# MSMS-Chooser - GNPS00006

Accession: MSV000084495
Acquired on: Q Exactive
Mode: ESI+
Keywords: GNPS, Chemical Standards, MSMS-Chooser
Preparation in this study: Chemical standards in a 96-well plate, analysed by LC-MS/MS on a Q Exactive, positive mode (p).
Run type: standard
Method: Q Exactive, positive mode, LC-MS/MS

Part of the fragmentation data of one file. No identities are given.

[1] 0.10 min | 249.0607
# m/z	RA
84.9604	0.34
102.9709	0.07
117.9879	0.05
129.1336	0.03
184.0280	0.04
185.0358	0.06
186.0440	0.07
191.0682	0.05
192.9112	0.03
203.0467	0.03
203.1046	0.09
204.0552	0.03
221.0474	0.04
249.0613	1.00

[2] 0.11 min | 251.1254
# m/z	RA
65.0038	0.04
67.9888	0.03
84.9604	0.05
126.1279	0.06
129.0324	0.04
141.9506	0.04
193.0840	0.18
222.9413	0.07
251.1257	1.00

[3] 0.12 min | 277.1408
# m/z	RA
57.0707	0.04
84.0815	0.03
84.9607	0.03
110.1288	0.03
125.8558	0.03
128.1470	0.03
179.7879	0.03
229.9566	0.04
235.1691	0.05
245.8284	0.04
262.9295	0.09
277.1414	1.00

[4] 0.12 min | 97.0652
# m/z	RA
55.0551	0.04
55.9353	0.20
55.9462	0.05
56.9431	0.58
69.0707	0.09
72.9379	1.00
79.0551	0.11
90.9484	0.20
97.0654	0.80

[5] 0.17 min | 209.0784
# m/z	RA
84.9604	0.03
100.1128	0.03
107.0861	0.03
118.0655	0.04
126.1278	0.04
135.0810	0.04
146.0606	0.06
149.0596	0.04
151.0754	0.04
163.0870	0.05
165.7910	0.03
191.0684	0.04
201.2108	0.03
209.0788	1.00

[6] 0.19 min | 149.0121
# m/z	RA
65.0395	0.04
84.9604	1.00
102.9709	0.17
121.0289	0.16

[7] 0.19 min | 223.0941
# m/z	RA
72.0816	0.05
84.0816	0.05
84.9605	0.10
86.8943	0.04
92.9777	0.06
123.1652	0.05
126.1282	0.05
145.8697	0.05
145.8758	0.05
165.0887	0.05
192.1758	0.05
193.8570	0.06
205.0838	0.06
223.0944	1.00

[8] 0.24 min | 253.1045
# m/z	RA
50.0111	0.07
82.0837	0.10
123.0420	0.23
179.0679	0.12
195.0998	0.16
206.9294	0.16
235.2061	0.11
253.1051	1.00

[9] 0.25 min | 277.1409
# m/z	RA
83.9272	0.04
98.0158	0.03
107.0862	0.03
113.0995	0.03
116.1059	0.03
123.0419	0.03
199.2522	0.03
248.9396	0.03
259.1312	0.05
262.9292	0.11
263.9237	0.03
277.1414	1.00

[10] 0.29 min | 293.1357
# m/z	RA
60.0694	0.04
142.1041	0.05
161.1574	0.05
174.8325	0.05
193.8833	0.05
244.9981	0.05
247.2372	0.05
293.1364	1.00
